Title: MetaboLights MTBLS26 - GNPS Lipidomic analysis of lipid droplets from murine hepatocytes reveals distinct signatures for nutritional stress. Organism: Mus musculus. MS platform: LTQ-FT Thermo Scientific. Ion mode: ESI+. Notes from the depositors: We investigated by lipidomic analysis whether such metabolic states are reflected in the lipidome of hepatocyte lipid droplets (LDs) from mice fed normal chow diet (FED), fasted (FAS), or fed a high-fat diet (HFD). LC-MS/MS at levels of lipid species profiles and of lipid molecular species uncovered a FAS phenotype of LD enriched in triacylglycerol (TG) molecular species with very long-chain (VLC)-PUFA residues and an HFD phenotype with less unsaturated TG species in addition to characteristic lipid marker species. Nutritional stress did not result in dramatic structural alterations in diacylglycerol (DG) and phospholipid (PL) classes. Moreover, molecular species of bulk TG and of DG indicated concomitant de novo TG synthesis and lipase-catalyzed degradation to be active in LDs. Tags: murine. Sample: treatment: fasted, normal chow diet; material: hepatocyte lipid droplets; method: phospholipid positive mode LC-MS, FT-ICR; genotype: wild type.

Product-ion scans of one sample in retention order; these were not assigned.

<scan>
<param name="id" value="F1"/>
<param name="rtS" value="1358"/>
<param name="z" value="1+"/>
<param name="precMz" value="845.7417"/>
<mass>547.458 548.417 573.476 574.425 599.429 600.485 602.475 810.604 827.473 828.539</mass>
<intensity>19 26 17 34 10 21 6 13 7 100</intensity>
</scan>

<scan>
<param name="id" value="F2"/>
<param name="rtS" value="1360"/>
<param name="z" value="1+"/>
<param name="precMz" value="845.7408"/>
<mass>547.402 548.384 573.404 574.379 576.403 599.526 600.441 810.594 827.393 828.537</mass>
<intensity>17 24 14 24 7 11 20 9 6 100</intensity>
</scan>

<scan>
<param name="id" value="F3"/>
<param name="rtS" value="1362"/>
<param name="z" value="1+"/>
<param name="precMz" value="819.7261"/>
<mass>519.403 521.393 545.371 547.420 573.421 575.385 601.450 783.593 801.488 802.612</mass>
<intensity>52 100 61 72 79 55 74 17 84 11</intensity>
</scan>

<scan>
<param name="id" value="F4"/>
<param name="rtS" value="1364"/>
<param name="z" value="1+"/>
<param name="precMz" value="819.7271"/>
<mass>519.377 521.396 545.356 547.389 549.400 573.412 575.413 601.474 783.589 801.525</mass>
<intensity>54 98 63 70 11 86 67 77 18 100</intensity>
</scan>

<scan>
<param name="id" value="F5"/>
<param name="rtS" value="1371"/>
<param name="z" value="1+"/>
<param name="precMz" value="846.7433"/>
<mass>548.529 549.507 572.648 573.518 574.228 575.432 600.599 601.633 811.594 829.691</mass>
<intensity>12 20 6 11 7 9 12 14 7 100</intensity>
</scan>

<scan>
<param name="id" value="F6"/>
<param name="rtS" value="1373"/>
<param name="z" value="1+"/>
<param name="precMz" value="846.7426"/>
<mass>244.198 546.478 548.440 549.256 575.413 577.395 601.312 811.470 828.833 829.547</mass>
<intensity>5 8 15 14 20 5 14 8 8 100</intensity>
</scan>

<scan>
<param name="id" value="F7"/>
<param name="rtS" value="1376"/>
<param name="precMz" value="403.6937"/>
<mass>106.952 175.143 249.115 283.186 305.119 311.362 329.251 347.385 367.043 385.355</mass>
<intensity>19 16 19 18 73 23 66 49 33 100</intensity>
</scan>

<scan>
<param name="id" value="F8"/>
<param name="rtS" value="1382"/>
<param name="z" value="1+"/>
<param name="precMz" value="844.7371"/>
<mass>545.358 547.378 549.591 571.411 573.377 575.423 599.557 601.472 809.596 827.587</mass>
<intensity>10 31 6 23 25 19 23 10 10 100</intensity>
</scan>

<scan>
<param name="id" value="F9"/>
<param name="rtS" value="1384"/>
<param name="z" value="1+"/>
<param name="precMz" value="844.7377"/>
<mass>545.348 547.415 549.416 571.416 573.344 575.537 599.420 601.430 809.623 827.614</mass>
<intensity>7 29 7 21 22 17 19 8 7 100</intensity>
</scan>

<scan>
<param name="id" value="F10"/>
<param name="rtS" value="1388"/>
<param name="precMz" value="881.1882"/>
<mass>523.475 524.444 526.414 597.487 598.483 599.440 600.494 768.499 782.697 862.639</mass>
<intensity>10 21 11 35 82 44 100 11 13 91</intensity>
</scan>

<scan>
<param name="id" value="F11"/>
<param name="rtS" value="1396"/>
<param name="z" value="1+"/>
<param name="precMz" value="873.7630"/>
<mass>574.441 576.380 597.371 599.494 600.660 601.476 603.533 838.769 856.277 856.854</mass>
<intensity>18 19 10 17 10 47 9 16 74 100</intensity>
</scan>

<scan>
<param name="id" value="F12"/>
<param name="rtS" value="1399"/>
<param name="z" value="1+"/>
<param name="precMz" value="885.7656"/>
<mass>289.359 529.770 588.448 590.362 599.933 602.591 719.494 778.353 867.935 868.753</mass>
<intensity>8 7 16 9 14 10 6 14 10 100</intensity>
</scan>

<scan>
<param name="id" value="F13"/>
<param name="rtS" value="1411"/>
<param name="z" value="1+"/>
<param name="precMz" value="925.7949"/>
<mass>576.813 602.598 603.529 604.542 625.232 626.020 626.745 628.741 890.697 908.654</mass>
<intensity>6 35 17 24 8 7 12 12 8 100</intensity>
</scan>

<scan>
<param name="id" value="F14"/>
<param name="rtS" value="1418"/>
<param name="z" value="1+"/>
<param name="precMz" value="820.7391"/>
<mass>263.272 521.391 523.413 546.454 547.389 549.423 575.434 577.424 603.452 803.485</mass>
<intensity>4 29 66 5 100 42 86 13 9 12</intensity>
</scan>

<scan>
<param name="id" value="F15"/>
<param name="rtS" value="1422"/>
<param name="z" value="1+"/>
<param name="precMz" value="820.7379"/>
<mass>263.190 521.398 523.414 547.372 549.378 575.434 576.554 577.454 603.428 803.581</mass>
<intensity>4 26 67 100 41 87 3 10 8 14</intensity>
</scan>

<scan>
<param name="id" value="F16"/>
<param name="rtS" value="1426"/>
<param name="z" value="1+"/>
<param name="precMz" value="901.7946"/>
<mass>600.362 601.478 602.485 603.439 604.438 621.342 645.518 866.578 884.061 884.657</mass>
<intensity>9 21 27 19 17 4 5 6 5 100</intensity>
</scan>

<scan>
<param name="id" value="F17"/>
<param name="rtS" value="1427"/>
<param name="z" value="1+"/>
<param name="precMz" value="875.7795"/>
<mass>575.382 576.400 577.385 578.661 600.475 601.452 602.465 604.594 840.743 858.606</mass>
<intensity>5 10 12 7 9 15 10 5 7 100</intensity>
</scan>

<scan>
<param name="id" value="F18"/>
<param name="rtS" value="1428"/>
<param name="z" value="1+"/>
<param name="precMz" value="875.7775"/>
<mass>575.463 576.438 577.501 578.445 600.450 601.501 602.441 603.424 840.575 858.600</mass>
<intensity>6 12 16 11 6 14 13 7 7 100</intensity>
</scan>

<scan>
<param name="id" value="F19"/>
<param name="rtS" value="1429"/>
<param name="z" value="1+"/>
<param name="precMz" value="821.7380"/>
<mass>521.392 522.336 523.435 524.409 547.366 548.415 550.441 575.436 576.443 578.431</mass>
<intensity>21 28 54 80 70 100 31 60 95 21</intensity>
</scan>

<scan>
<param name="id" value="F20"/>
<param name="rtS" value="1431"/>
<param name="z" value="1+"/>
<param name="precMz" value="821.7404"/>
<mass>521.429 522.408 523.463 524.416 547.402 548.419 549.468 550.480 575.471 576.421</mass>
<intensity>25 28 84 62 100 99 40 39 94 77</intensity>
</scan>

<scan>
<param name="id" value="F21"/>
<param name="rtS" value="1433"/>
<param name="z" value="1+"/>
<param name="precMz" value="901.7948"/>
<mass>599.443 600.043 600.552 601.437 602.453 603.424 604.466 866.606 883.648 884.665</mass>
<intensity>3 2 9 26 29 29 18 12 7 100</intensity>
</scan>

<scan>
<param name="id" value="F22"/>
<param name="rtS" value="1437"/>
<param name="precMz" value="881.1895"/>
<mass>409.230 516.409 525.532 597.667 598.379 599.408 603.401 797.408 863.419 864.080</mass>
<intensity>10 10 17 14 24 100 11 26 37 15</intensity>
</scan>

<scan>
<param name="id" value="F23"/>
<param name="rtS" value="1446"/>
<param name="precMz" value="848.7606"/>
<mass>549.519 550.300 551.418 574.472 575.531 576.354 577.494 603.456 608.593 831.671</mass>
<intensity>32 36 41 100 78 47 69 25 25 79</intensity>
</scan>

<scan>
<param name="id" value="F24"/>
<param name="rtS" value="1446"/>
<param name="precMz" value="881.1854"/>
<mass>293.225 305.274 504.403 543.817 571.815 599.520 600.495 624.353 862.741 863.817</mass>
<intensity>11 16 9 17 12 100 9 21 16 24</intensity>
</scan>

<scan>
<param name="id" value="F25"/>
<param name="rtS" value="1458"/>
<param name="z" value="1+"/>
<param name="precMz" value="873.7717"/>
<mass>574.408 575.436 576.427 578.431 599.446 600.444 602.460 838.575 855.706 856.634</mass>
<intensity>6 15 21 5 15 22 5 8 16 100</intensity>
</scan>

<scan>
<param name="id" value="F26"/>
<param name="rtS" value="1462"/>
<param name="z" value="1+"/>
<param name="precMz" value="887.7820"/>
<mass>225.216 403.407 527.387 557.537 562.477 588.285 600.636 602.461 852.989 870.804</mass>
<intensity>12 14 25 26 27 23 3 25 23 100</intensity>
</scan>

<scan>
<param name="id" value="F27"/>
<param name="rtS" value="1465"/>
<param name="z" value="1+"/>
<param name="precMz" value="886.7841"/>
<mass>327.225 539.350 589.390 599.688 600.623 601.263 603.191 851.864 869.040 869.593</mass>
<intensity>29 16 100 28 65 15 10 12 16 45</intensity>
</scan>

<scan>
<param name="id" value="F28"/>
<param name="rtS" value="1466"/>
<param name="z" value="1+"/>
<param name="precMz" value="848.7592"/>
<mass>548.522 549.323 550.743 551.504 552.484 574.504 575.480 576.517 577.533 831.658</mass>
<intensity>17 41 19 22 16 60 100 22 59 43</intensity>
</scan>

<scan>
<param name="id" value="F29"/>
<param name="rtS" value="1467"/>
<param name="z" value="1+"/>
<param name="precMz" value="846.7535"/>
<mass>313.270 547.392 549.389 551.425 573.383 575.406 577.453 601.468 811.603 829.559</mass>
<intensity>5 19 50 17 100 61 14 19 12 51</intensity>
</scan>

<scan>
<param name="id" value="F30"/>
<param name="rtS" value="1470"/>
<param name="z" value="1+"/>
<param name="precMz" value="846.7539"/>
<mass>547.419 549.360 551.406 573.434 575.455 577.420 601.457 603.438 811.683 829.615</mass>
<intensity>21 51 17 100 60 16 19 6 8 49</intensity>
</scan>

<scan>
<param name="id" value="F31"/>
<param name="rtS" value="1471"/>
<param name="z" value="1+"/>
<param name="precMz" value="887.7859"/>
<mass>313.358 491.463 527.562 557.376 588.543 600.648 601.740 628.945 632.465 646.440</mass>
<intensity>75 24 43 75 100 91 87 81 29 55</intensity>
</scan>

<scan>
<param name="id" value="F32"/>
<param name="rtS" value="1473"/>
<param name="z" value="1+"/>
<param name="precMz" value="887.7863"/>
<mass>574.329 587.366 588.449 590.496 601.506 602.584 603.723 604.681 870.072 870.594</mass>
<intensity>52 57 52 92 49 84 29 35 33 100</intensity>
</scan>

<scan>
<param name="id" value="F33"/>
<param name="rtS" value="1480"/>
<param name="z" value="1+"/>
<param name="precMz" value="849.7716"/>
<mass>549.403 550.459 551.515 552.433 575.373 576.435 577.465 578.472 604.535 832.476</mass>
<intensity>15 24 21 31 38 100 9 23 6 13</intensity>
</scan>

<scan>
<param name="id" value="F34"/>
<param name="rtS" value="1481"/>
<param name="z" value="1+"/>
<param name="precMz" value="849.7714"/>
<mass>549.508 550.472 551.456 552.413 574.966 575.486 576.453 577.512 578.456 832.520</mass>
<intensity>18 25 30 33 7 63 100 19 30 14</intensity>
</scan>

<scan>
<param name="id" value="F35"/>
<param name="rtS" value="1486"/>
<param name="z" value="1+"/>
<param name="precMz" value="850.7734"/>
<mass>549.463 551.442 552.431 553.538 575.457 576.396 577.427 578.627 579.525 833.543</mass>
<intensity>12 22 27 20 12 49 100 21 13 17</intensity>
</scan>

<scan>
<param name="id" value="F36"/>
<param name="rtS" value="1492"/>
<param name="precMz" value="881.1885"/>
<mass>575.575 576.511 578.671 597.496 598.504 599.486 600.320 602.629 623.454 624.506</mass>
<intensity>10 6 8 43 90 19 34 22 37 100</intensity>
</scan>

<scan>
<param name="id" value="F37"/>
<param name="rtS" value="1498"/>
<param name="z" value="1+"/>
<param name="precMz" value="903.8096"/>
<mass>601.607 602.505 603.507 604.450 605.482 606.324 606.873 648.726 868.743 886.627</mass>
<intensity>19 57 100 81 36 19 6 6 17 98</intensity>
</scan>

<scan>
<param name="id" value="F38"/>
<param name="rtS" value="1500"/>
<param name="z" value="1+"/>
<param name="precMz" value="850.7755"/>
<mass>550.396 551.513 552.340 553.423 575.484 576.439 577.421 578.498 579.622 833.411</mass>
<intensity>19 9 36 60 21 85 100 14 26 36</intensity>
</scan>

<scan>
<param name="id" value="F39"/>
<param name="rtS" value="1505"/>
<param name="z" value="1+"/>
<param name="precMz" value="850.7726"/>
<mass>550.400 551.470 552.542 553.551 575.386 576.404 577.375 578.354 579.498 833.530</mass>
<intensity>17 15 57 30 25 72 100 19 10 31</intensity>
</scan>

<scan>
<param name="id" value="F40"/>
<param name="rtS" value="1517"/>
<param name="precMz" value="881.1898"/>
<mass>575.542 576.579 578.740 597.450 598.322 599.476 600.457 601.647 623.563 624.586</mass>
<intensity>18 11 9 24 90 25 28 10 24 100</intensity>
</scan>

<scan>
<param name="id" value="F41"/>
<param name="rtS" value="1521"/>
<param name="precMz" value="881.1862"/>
<mass>562.228 578.780 597.507 598.561 599.662 600.485 623.577 624.541 862.622 864.001</mass>
<intensity>5 5 13 45 28 32 26 100 11 6</intensity>
</scan>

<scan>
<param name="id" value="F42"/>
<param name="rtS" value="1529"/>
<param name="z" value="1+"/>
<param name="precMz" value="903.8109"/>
<mass>601.683 602.573 603.340 604.467 605.202 605.831 621.358 623.600 868.867 886.648</mass>
<intensity>40 27 100 58 16 14 25 23 13 86</intensity>
</scan>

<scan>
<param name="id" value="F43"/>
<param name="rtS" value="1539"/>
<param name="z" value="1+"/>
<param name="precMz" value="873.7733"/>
<mass>575.501 576.421 577.459 599.484 600.413 602.353 603.340 617.528 855.669 856.691</mass>
<intensity>8 25 6 9 32 7 6 8 6 100</intensity>
</scan>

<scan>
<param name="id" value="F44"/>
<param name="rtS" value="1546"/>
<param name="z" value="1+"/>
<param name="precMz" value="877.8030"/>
<mass>575.462 576.471 577.460 578.446 579.490 580.543 603.447 604.460 859.588 860.565</mass>
<intensity>5 7 86 100 6 6 52 74 7 36</intensity>
</scan>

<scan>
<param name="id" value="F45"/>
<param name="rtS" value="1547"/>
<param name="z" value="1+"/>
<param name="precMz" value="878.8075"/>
<mass>575.559 576.570 577.490 578.494 579.488 580.574 603.492 604.528 605.450 861.566</mass>
<intensity>4 6 26 100 92 5 13 55 62 43</intensity>
</scan>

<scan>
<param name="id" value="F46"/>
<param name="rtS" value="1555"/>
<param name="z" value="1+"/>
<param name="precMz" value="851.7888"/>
<mass>551.457 552.434 577.417 578.433 833.441 834.469</mass>
<intensity>26 34 78 100 3 9</intensity>
</scan>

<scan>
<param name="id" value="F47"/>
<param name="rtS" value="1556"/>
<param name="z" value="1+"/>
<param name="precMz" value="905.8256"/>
<mass>575.713 601.565 603.624 604.427 605.429 606.470 623.530 625.419 630.804 888.725</mass>
<intensity>14 14 75 54 100 75 61 28 14 52</intensity>
</scan>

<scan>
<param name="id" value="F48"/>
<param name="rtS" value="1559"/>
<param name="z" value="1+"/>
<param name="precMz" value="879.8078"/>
<mass>577.417 578.438 579.470 580.436 597.557 604.343 605.497 606.576 623.448 862.586</mass>
<intensity>21 44 100 88 18 37 51 42 16 54</intensity>
</scan>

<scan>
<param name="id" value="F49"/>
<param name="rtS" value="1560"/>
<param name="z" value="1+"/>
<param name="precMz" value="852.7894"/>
<mass>322.399 523.509 551.404 552.348 553.416 577.509 578.531 579.433 835.680</mass>
<intensity>3 2 11 27 38 29 100 86 12</intensity>
</scan>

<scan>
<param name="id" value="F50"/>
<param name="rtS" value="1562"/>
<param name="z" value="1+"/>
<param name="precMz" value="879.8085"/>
<mass>577.579 578.442 579.400 580.565 597.417 599.438 604.452 605.447 606.461 862.538</mass>
<intensity>18 64 100 97 23 18 34 75 53 51</intensity>
</scan>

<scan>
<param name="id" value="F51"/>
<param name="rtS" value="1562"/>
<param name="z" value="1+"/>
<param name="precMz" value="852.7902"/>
<mass>531.260 551.247 552.486 553.435 577.460 578.437 579.459 726.791 834.859 835.622</mass>
<intensity>6 3 24 33 21 100 96 2 7 42</intensity>
</scan>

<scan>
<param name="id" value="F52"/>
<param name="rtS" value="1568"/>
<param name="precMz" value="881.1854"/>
<mass>577.591 578.574 579.376 580.386 581.470 598.299 599.472 603.413 605.411 625.542</mass>
<intensity>30 24 48 56 33 28 98 20 23 100</intensity>
</scan>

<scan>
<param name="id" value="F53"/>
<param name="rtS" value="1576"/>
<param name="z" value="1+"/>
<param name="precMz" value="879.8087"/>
<mass>577.491 578.493 579.437 580.414 597.456 599.586 604.399 605.443 606.474 862.626</mass>
<intensity>18 47 100 80 18 15 23 52 39 38</intensity>
</scan>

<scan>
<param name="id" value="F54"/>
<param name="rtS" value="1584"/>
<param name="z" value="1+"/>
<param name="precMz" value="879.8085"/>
<mass>577.370 578.441 579.466 580.431 597.453 604.413 605.461 606.474 861.937 862.698</mass>
<intensity>27 64 100 72 22 30 62 54 25 35</intensity>
</scan>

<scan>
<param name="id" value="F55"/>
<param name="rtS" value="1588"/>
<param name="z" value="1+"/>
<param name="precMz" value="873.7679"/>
<mass>574.481 575.598 576.614 599.434 600.584 602.728 616.555 838.591 856.615 857.206</mass>
<intensity>6 7 8 15 10 5 3 9 100 4</intensity>
</scan>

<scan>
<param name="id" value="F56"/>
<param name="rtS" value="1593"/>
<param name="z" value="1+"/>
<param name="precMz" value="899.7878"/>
<mass>241.288 578.648 599.444 600.492 601.551 602.641 604.572 619.495 864.498 882.594</mass>
<intensity>5 11 18 35 31 45 5 8 8 100</intensity>
</scan>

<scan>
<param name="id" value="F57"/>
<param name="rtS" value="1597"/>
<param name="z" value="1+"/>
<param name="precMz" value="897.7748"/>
<mass>482.466 544.286 599.591 600.522 602.161 615.575 616.286 812.752 880.371 880.903</mass>
<intensity>31 25 38 15 40 17 15 12 76 100</intensity>
</scan>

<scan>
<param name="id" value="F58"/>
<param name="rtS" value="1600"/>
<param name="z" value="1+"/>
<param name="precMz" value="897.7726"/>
<mass>264.185 361.226 576.474 598.364 599.311 600.575 614.773 623.671 643.629 880.640</mass>
<intensity>7 8 8 8 19 16 8 11 5 100</intensity>
</scan>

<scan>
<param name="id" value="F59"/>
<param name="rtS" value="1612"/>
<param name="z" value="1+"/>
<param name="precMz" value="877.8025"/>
<mass>575.510 577.383 578.533 595.415 597.401 599.341 603.399 604.430 621.367 623.392</mass>
<intensity>35 13 28 26 100 18 14 23 65 23</intensity>
</scan>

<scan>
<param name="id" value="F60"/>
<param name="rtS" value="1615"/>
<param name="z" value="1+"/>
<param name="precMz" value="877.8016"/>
<mass>575.759 577.513 578.471 595.479 597.483 599.534 603.152 604.445 621.412 623.400</mass>
<intensity>16 14 24 14 100 15 10 14 58 10</intensity>
</scan>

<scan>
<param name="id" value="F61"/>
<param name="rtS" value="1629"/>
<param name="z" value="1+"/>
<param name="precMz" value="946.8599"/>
<mass>311.182 375.364 471.049 601.489 646.636 647.637 648.273 649.774 651.591 929.665</mass>
<intensity>5 5 10 100 5 17 5 12 10 54</intensity>
</scan>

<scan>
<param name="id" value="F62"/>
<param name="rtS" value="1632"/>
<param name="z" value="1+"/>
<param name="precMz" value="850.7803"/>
<mass>549.562 550.288 551.347 552.326 553.511 575.554 576.405 577.458 833.470</mass>
<intensity>2 2 30 5 6 5 20 100 8</intensity>
</scan>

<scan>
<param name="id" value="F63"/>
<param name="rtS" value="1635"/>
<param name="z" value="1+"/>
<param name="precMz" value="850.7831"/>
<mass>318.979 549.510 550.357 551.382 552.506 553.606 576.299 577.427 579.408 833.548</mass>
<intensity>2 3 4 43 5 4 18 100 4 15</intensity>
</scan>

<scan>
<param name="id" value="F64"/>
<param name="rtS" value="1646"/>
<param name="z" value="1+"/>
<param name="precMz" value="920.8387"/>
<mass>251.284 293.211 311.357 505.562 577.577 625.685 639.899 640.557 649.923 905.682</mass>
<intensity>24 23 24 18 44 46 18 40 28 100</intensity>
</scan>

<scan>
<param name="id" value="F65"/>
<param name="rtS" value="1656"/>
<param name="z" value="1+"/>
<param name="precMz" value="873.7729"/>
<mass>576.516 593.707 595.586 599.975 600.646 602.329 603.441 617.516 838.376 856.832</mass>
<intensity>37 4 7 25 18 8 6 6 9 100</intensity>
</scan>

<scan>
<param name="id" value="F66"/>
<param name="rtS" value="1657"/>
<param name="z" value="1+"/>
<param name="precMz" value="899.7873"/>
<mass>578.529 599.508 600.446 601.500 602.516 603.500 863.686 864.607 881.686 882.603</mass>
<intensity>4 20 33 24 32 3 3 8 24 100</intensity>
</scan>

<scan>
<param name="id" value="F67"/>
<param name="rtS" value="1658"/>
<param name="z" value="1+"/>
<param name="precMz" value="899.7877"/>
<mass>393.396 577.355 599.393 600.446 601.344 602.503 604.636 643.472 864.801 882.654</mass>
<intensity>4 4 14 40 19 44 4 5 4 100</intensity>
</scan>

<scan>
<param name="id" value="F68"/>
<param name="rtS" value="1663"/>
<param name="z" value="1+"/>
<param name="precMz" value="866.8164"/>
<mass>327.337 339.309 367.100 527.364 528.441 546.341 556.633 579.449 700.609 848.725</mass>
<intensity>19 31 19 20 56 22 15 100 33 15</intensity>
</scan>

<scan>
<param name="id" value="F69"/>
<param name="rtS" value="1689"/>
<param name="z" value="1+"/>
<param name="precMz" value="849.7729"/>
<mass>549.393 550.378 551.425 552.424 575.395 576.412 577.381 578.413 604.549 832.656</mass>
<intensity>7 15 21 40 55 100 6 21 3 14</intensity>
</scan>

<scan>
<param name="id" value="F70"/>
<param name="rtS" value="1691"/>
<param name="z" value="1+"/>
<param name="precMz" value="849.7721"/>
<mass>549.395 550.399 551.444 552.464 575.394 576.387 577.488 578.451 604.473 832.459</mass>
<intensity>9 13 23 29 49 100 7 19 3 11</intensity>
</scan>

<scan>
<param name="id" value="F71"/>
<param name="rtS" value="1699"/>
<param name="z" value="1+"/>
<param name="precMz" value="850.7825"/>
<mass>313.079 549.400 551.368 552.360 553.606 575.381 576.528 577.419 579.455 833.459</mass>
<intensity>2 2 37 6 10 4 23 100 2 3</intensity>
</scan>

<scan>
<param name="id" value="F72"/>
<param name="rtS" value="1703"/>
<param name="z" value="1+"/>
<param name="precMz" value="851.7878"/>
<mass>551.345 552.547 575.084 575.729 577.504 578.463 580.260 597.733 606.555 834.754</mass>
<intensity>16 19 4 7 46 100 3 6 4 6</intensity>
</scan>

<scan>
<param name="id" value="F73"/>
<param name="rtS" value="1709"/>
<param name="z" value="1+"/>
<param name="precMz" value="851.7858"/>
<mass>525.390 551.523 552.537 553.576 576.424 577.464 578.441 595.560 597.553 834.641</mass>
<intensity>6 17 21 15 7 37 100 11 10 6</intensity>
</scan>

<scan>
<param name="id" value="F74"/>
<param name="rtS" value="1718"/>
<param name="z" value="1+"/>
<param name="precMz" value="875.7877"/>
<mass>575.450 576.455 577.486 578.439 601.490 602.460 604.470 840.571 857.672 858.591</mass>
<intensity>42 59 36 46 62 96 5 15 14 100</intensity>
</scan>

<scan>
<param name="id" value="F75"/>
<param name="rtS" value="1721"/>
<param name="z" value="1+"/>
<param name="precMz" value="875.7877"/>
<mass>575.453 576.438 577.493 578.469 601.502 602.496 839.631 840.622 857.692 858.631</mass>
<intensity>64 53 55 42 95 76 7 15 50 100</intensity>
</scan>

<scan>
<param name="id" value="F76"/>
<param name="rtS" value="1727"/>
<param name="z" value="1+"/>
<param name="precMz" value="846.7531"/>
<mass>263.169 313.326 549.417 551.411 574.788 575.434 577.467 603.388 831.579</mass>
<intensity>2 4 13 38 3 100 18 2 8</intensity>
</scan>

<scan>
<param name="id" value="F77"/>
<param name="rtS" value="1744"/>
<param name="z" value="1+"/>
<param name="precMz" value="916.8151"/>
<mass>548.216 601.431 601.945 603.360 616.767 617.560 619.456 881.627 898.628 899.777</mass>
<intensity>6 14 5 7 5 22 12 10 11 100</intensity>
</scan>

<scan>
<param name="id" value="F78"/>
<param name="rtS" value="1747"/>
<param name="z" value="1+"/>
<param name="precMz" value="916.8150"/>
<mass>579.691 601.487 603.633 605.459 606.596 616.364 617.583 619.632 882.072 899.548</mass>
<intensity>4 19 6 6 4 2 45 6 13 100</intensity>
</scan>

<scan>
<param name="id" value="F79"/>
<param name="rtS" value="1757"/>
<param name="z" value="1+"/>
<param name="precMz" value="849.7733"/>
<mass>549.385 550.454 551.467 552.450 575.369 576.372 577.391 578.459 604.443 832.522</mass>
<intensity>11 14 25 34 64 100 10 12 4 9</intensity>
</scan>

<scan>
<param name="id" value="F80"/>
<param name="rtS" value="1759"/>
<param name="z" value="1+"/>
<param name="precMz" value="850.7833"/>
<mass>550.491 551.438 552.440 553.457 575.476 576.454 577.439 578.534 579.445 833.584</mass>
<intensity>4 37 8 4 9 27 100 4 4 10</intensity>
</scan>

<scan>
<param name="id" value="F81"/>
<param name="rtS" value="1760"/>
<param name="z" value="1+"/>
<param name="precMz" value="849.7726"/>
<mass>549.428 550.426 551.404 552.400 575.460 576.458 577.488 578.471 604.398 832.489</mass>
<intensity>14 13 33 33 81 100 14 14 4 10</intensity>
</scan>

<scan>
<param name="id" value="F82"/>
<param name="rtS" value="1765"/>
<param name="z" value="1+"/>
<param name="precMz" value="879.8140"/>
<mass>575.399 577.395 578.488 579.559 597.392 599.434 601.520 606.452 623.425 625.461</mass>
<intensity>14 15 5 5 91 53 13 6 100 5</intensity>
</scan>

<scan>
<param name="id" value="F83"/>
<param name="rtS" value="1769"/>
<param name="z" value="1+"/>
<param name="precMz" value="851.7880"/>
<mass>551.376 552.437 569.579 573.619 577.455 578.517 595.456 597.489 623.573 834.410</mass>
<intensity>29 25 7 9 50 100 11 10 9 10</intensity>
</scan>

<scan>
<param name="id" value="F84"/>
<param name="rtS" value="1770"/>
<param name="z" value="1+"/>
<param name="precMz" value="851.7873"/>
<mass>549.114 551.372 552.418 569.460 571.580 577.479 578.407 595.609 597.460 834.858</mass>
<intensity>5 24 37 6 11 24 100 17 18 4</intensity>
</scan>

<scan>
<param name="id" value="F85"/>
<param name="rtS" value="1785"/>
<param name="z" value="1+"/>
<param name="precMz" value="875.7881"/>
<mass>575.412 576.413 577.466 578.433 601.458 602.464 604.624 840.697 857.544 858.573</mass>
<intensity>46 69 38 42 65 100 5 22 18 86</intensity>
</scan>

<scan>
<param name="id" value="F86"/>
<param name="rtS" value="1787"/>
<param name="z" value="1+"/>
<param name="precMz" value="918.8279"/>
<mass>603.541 605.509 617.552 618.624 619.591 620.408 621.518 645.572 883.606 901.767</mass>
<intensity>39 42 18 49 99 12 48 20 26 100</intensity>
</scan>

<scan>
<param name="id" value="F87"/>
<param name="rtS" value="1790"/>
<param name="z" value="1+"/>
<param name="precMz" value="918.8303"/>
<mass>534.721 573.499 603.586 605.576 618.559 619.529 621.516 631.402 645.552 901.770</mass>
<intensity>15 7 49 22 28 100 54 11 14 41</intensity>
</scan>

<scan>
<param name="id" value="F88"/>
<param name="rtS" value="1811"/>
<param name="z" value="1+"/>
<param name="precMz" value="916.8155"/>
<mass>353.000 601.529 603.455 603.956 617.441 619.386 630.046 800.455 881.741 899.592</mass>
<intensity>2 37 2 5 42 14 6 2 12 100</intensity>
</scan>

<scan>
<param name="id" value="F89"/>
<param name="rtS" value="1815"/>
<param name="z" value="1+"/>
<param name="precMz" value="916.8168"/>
<mass>551.131 591.000 601.505 603.526 617.583 619.455 634.364 881.658 899.552 900.182</mass>
<intensity>5 3 21 21 65 26 3 21 100 4</intensity>
</scan>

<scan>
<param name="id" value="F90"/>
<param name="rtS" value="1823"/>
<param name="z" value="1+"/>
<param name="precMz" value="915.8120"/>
<mass>602.797 603.675 626.818 633.636 674.776 880.679 897.818 898.760</mass>
<intensity>22 10 4 4 10 17 5 100</intensity>
</scan>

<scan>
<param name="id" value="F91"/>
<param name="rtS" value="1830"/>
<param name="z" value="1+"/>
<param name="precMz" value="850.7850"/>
<mass>551.454 552.459 575.400 576.448 577.439 833.505</mass>
<intensity>39 3 3 8 100 10</intensity>
</scan>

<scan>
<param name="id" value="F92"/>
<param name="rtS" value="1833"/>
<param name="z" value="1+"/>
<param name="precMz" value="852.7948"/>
<mass>551.480 552.459 553.455 577.456 578.445 579.426 835.576</mass>
<intensity>17 22 28 21 71 100 11</intensity>
</scan>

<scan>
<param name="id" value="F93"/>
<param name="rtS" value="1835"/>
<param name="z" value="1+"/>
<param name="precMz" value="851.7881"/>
<mass>551.420 552.442 576.903 577.468 578.466 834.505</mass>
<intensity>28 39 3 67 100 13</intensity>
</scan>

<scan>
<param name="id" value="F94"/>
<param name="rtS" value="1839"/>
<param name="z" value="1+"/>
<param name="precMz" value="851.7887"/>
<mass>551.494 552.438 577.453 578.466 834.647</mass>
<intensity>25 31 56 100 6</intensity>
</scan>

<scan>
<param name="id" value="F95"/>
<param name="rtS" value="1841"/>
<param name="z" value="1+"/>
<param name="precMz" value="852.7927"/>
<mass>551.436 552.512 553.584 577.461 578.456 579.479 834.857 835.698</mass>
<intensity>14 25 24 25 77 100 3 14</intensity>
</scan>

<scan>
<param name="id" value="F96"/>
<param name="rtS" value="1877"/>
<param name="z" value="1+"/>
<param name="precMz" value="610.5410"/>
<mass>221.108 311.311 313.205 337.312 339.237 354.962 371.124 542.746 575.438 593.231</mass>
<intensity>7 6 76 39 10 100 7 8 72 31</intensity>
</scan>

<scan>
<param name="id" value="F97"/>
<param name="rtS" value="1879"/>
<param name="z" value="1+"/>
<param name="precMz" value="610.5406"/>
<mass>267.015 281.050 313.234 337.350 354.991 370.881 542.882 575.482 592.315 593.258</mass>
<intensity>5 8 54 19 100 5 6 49 5 16</intensity>
</scan>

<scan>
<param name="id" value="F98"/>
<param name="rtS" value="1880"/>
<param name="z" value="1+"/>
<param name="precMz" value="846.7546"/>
<mass>547.391 549.382 551.506 573.410 575.375 577.410 601.431 811.683 829.520 830.067</mass>
<intensity>30 53 5 100 70 11 25 12 61 5</intensity>
</scan>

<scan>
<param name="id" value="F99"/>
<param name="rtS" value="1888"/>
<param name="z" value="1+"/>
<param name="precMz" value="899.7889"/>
<mass>578.617 599.374 600.485 601.459 602.544 770.538 864.653 882.593</mass>
<intensity>3 16 26 11 33 3 8 100</intensity>
</scan>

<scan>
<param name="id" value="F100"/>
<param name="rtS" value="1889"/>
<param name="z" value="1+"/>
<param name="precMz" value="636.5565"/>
<mass>337.317 339.332 365.349 490.919 491.882 568.701 601.423 618.430 618.957 619.550</mass>
<intensity>29 29 3 3 2 3 100 3 7 69</intensity>
</scan>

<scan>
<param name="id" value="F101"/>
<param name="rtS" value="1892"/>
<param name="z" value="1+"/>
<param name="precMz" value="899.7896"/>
<mass>340.378 578.435 599.461 600.414 601.490 602.507 626.520 864.749 882.555 883.174</mass>
<intensity>2 6 22 31 22 37 3 8 100 6</intensity>
</scan>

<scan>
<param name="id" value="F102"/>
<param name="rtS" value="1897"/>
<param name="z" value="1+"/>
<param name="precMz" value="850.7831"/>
<mass>551.360 551.941 552.456 553.486 575.470 576.467 577.414 578.462 579.451 833.592</mass>
<intensity>37 4 9 8 8 22 100 5 6 14</intensity>
</scan>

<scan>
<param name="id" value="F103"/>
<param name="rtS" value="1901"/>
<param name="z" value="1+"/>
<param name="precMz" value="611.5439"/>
<mass>267.190 313.345 314.334 337.163 338.323 354.978 356.013 576.346 593.813 594.521</mass>
<intensity>8 15 8 7 6 93 100 39 6 6</intensity>
</scan>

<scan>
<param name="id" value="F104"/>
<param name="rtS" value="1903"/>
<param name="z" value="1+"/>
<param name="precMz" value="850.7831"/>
<mass>550.403 551.403 552.533 553.516 575.393 576.457 577.447 578.497 579.461 833.575</mass>
<intensity>6 33 8 10 7 23 100 4 7 12</intensity>
</scan>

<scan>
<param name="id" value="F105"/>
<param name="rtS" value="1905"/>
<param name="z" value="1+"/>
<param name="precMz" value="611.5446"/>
<mass>221.161 280.964 281.965 313.179 314.276 338.315 354.968 355.971 576.461 594.042</mass>
<intensity>6 10 5 15 18 6 67 100 28 7</intensity>
</scan>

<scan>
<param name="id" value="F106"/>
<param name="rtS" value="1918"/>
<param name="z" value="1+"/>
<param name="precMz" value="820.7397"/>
<mass>263.260 521.385 523.401 547.372 549.342 575.404 577.431 603.512 785.608 803.405</mass>
<intensity>5 27 64 100 39 81 29 10 4 21</intensity>
</scan>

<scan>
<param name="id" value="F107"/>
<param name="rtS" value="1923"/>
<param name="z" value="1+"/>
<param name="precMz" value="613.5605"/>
<mass>313.240 314.236 340.271 341.272 356.156 357.138 358.083 578.561 595.453 596.349</mass>
<intensity>38 47 43 19 75 68 100 44 58 34</intensity>
</scan>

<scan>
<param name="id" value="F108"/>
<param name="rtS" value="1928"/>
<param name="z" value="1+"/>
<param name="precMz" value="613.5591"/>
<mass>313.279 340.319 355.115 356.006 357.122 358.001 466.459 480.487 578.449 596.488</mass>
<intensity>46 27 25 100 100 93 22 25 69 42</intensity>
</scan>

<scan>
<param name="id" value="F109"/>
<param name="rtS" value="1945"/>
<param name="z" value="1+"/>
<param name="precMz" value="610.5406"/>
<mass>221.235 280.976 313.203 337.311 339.206 354.955 371.115 575.396 592.676 593.449</mass>
<intensity>3 9 45 25 4 100 5 49 9 13</intensity>
</scan>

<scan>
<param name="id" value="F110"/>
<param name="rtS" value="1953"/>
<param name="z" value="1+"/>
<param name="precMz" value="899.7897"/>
<mass>577.515 599.387 600.366 601.428 602.571 864.387 865.007 881.757 882.642</mass>
<intensity>5 16 36 21 42 8 8 2 100</intensity>
</scan>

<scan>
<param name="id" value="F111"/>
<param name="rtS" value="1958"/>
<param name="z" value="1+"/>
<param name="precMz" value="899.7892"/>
<mass>599.544 600.458 601.506 602.547 626.687 864.642 882.593</mass>
<intensity>9 22 16 33 4 8 100</intensity>
</scan>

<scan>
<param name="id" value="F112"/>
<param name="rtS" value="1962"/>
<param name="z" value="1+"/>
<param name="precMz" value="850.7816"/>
<mass>551.420 552.376 553.505 575.472 576.448 577.471 578.497 579.317 579.824 833.487</mass>
<intensity>47 8 11 8 28 100 6 5 4 12</intensity>
</scan>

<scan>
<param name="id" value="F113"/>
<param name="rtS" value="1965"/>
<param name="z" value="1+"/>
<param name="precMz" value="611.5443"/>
<mass>221.252 267.063 282.207 313.239 314.157 337.232 355.028 356.078 576.523 594.075</mass>
<intensity>12 10 10 12 16 10 66 100 25 10</intensity>
</scan>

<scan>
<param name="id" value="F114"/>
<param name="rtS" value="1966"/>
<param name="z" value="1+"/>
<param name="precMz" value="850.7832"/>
<mass>550.401 551.459 552.481 553.524 575.447 576.456 577.449 578.556 579.490 833.556</mass>
<intensity>5 31 9 8 8 23 100 4 7 14</intensity>
</scan>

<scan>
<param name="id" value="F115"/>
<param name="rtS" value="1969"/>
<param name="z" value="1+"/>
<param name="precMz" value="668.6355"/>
<mass>369.196 395.267 397.284 423.018 425.318 490.896 493.387 549.413 577.514 651.439</mass>
<intensity>100 61 25 10 10 9 21 25 29 27</intensity>
</scan>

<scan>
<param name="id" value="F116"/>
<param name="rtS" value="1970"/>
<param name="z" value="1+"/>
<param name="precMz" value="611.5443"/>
<mass>221.105 268.105 281.046 282.155 313.200 314.266 338.330 355.003 355.992 576.496</mass>
<intensity>8 10 8 8 16 10 8 60 100 26</intensity>
</scan>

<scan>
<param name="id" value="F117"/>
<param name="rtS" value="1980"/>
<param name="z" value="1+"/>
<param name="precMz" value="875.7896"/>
<mass>575.453 576.426 577.487 578.409 601.487 602.463 604.599 840.596 857.687 858.631</mass>
<intensity>31 54 23 46 45 81 7 16 4 100</intensity>
</scan>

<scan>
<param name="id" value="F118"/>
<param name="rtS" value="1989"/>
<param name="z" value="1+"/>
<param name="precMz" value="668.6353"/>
<mass>369.240 371.342 395.251 397.046 439.198 479.380 493.285 549.360 577.595 651.108</mass>
<intensity>90 9 100 8 5 23 21 28 15 28</intensity>
</scan>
